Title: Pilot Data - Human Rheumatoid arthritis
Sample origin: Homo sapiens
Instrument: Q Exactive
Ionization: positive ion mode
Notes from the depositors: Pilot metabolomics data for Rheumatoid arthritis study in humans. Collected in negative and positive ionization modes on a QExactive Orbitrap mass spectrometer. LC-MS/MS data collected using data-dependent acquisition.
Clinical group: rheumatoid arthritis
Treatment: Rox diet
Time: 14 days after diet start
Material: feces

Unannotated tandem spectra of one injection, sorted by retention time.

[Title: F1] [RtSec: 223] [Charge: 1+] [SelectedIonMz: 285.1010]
(285.1008,100)  (241.1113,56)  (259.1212,33)  (56.9654,12)  (203.0216,11)
(189.0066,7)
END

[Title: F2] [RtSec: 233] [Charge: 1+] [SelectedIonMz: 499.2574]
(287.1168,100)  (305.1274,99)  (499.2580,48)  (269.1061,37)  (251.0956,5)
(310.1327,3)
END

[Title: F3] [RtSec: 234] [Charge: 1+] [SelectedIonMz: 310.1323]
(287.1166,100)  (305.1273,81)  (269.1057,48)  (251.0956,12)  (126.0916,4)
(310.1337,3)
END

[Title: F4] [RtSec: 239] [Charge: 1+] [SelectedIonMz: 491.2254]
(491.2253,100)  (249.1104,33)  (265.1051,16)  (316.2032,13)  (267.1211,8)
(349.1756,8)  (191.1184,7)  (235.1081,4)  (207.1127,4)  (218.0815,4)
(205.1193,3)  (174.0905,3)  (126.9064,2)  (222.9218,2)
END

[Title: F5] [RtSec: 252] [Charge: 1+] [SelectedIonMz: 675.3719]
(383.1943,100)  (258.1100,72)  (315.1686,40)  (202.0827,31)  (148.0732,20)
(617.3305,17)  (190.0850,14)  (281.1622,8)  (534.5092,7)  (65.0516,7)
(259.1045,7)  (202.0664,7)  (131.8593,6)  (223.0796,6)
END

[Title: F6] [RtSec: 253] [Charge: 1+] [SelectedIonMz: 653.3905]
(236.1283,100)  (361.2132,29)  (176.1075,11)  (134.0963,8)  (189.2035,6)
(163.8648,5)  (337.2762,5)  (293.1851,5)  (365.8315,5)  (396.9830,5)
(105.9814,5)  (69.0915,4)  (60.0729,4)  (77.9509,4)
END

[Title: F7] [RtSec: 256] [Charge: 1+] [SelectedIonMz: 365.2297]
(365.2307,100)  (305.2057,7)  (91.0542,7)  (280.8534,7)  (87.0827,7)
(233.7804,6)  (84.0812,6)  (78.9042,5)  (62.0031,5)
END

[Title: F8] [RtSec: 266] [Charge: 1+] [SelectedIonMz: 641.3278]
(224.0659,100)  (337.1501,74)  (212.0659,30)  (315.1674,18)  (355.1608,12)
(349.1511,12)  (641.3248,5)  (621.3243,4)  (180.1022,4)  (514.2495,4)
(162.0910,4)
END

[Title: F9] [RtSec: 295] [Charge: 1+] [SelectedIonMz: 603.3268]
(259.1672,100)  (367.1527,46)  (241.1575,32)  (603.3270,19)  (159.0419,11)
(366.1451,10)  (226.1413,8)  (81.9492,6)  (65.9300,5)
END

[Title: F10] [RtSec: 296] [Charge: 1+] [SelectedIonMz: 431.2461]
(431.2474,100)  (413.2364,77)  (395.2240,11)  (248.9045,11)  (221.9359,9)
END

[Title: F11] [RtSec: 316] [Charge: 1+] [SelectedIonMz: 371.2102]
(267.1634,100)  (371.2114,59)  (325.2053,18)  (285.1735,15)  (98.9753,14)
(269.1794,12)  (116.9859,9)  (115.0067,9)  (343.2154,8)  (133.0171,7)
(56.9653,6)  (134.9961,5)  (307.1941,4)
END

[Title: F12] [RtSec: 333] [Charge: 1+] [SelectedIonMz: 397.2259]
(293.1790,100)  (351.2213,21)  (397.2270,20)  (98.9754,14)  (311.1897,9)
(295.1943,8)  (115.0066,7)  (369.2320,7)  (116.9859,6)  (134.9967,5)
(293.2123,5)  (56.9653,4)  (133.0173,4)  (333.2094,4)
END

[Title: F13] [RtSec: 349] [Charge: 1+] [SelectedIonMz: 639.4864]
(339.2209,100)  (357.2315,69)  (321.2101,37)  (639.4843,7)  (375.2414,6)
END

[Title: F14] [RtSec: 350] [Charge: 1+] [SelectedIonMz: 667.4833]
(339.2205,100)  (345.2375,89)  (357.2315,68)  (321.2112,31)  (667.4825,12)
(662.5110,7)  (116.8721,7)  (355.7622,7)  (341.1696,6)  (123.9672,6)
(124.8524,6)
END

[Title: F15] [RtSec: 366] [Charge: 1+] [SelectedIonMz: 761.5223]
(377.2366,100)  (98.9754,26)  (116.9859,17)  (335.2261,14)  (423.2447,13)
(359.2260,7)  (134.9966,6)  (363.2217,4)
END

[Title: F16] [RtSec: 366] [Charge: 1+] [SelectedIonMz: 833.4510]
(447.1521,100)  (459.1512,42)  (477.1605,24)  (176.9160,9)  (736.2620,8)
(280.9418,8)  (187.0262,7)  (60.9833,6)  (61.0330,5)
END

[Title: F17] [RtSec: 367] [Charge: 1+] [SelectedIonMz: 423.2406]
(377.2367,100)  (98.9754,60)  (116.9860,38)  (335.2260,21)  (134.9965,16)
(84.9601,8)  (162.9918,7)  (359.2262,6)  (363.2210,6)  (56.9654,3)
(144.9808,3)
END

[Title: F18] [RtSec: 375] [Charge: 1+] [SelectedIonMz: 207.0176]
(115.9642,100)  (133.9747,47)  (184.0017,20)  (165.9911,9)  (156.9908,5)
(116.9720,5)
END

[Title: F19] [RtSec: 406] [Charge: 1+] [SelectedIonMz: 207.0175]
(115.9642,100)  (133.9747,43)  (184.0017,22)  (165.9911,9)  (156.9908,5)
(116.9719,4)
END

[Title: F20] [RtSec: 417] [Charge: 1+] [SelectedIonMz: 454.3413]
(454.3411,100)  (172.0489,13)  (305.2818,12)  (413.2656,11)  (437.3798,6)
(141.0854,6)
END

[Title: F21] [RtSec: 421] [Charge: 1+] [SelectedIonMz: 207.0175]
(115.9641,100)  (133.9747,46)  (184.0016,20)  (165.9911,8)  (156.9909,5)
(116.9720,4)
END

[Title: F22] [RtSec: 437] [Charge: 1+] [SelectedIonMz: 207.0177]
(115.9642,100)  (133.9748,41)  (184.0019,20)  (165.9913,8)  (156.9911,5)
(116.9722,4)
END

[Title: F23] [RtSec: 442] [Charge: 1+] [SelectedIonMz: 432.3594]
(191.1067,100)  (164.0835,55)  (152.0827,14)  (432.3598,10)  (354.4383,7)
(262.8341,7)
END

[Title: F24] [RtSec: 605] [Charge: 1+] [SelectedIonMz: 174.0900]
(174.0901,100)  (133.0635,51)  (92.0368,29)  (147.0791,11)  (106.0525,9)
(157.8484,7)  (102.0667,5)  (65.0264,5)  (51.9614,5)
END

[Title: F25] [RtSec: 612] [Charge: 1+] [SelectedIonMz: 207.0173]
(115.9641,100)  (133.9746,40)  (184.0016,18)  (165.9910,9)  (156.9908,5)
(116.9718,5)
END
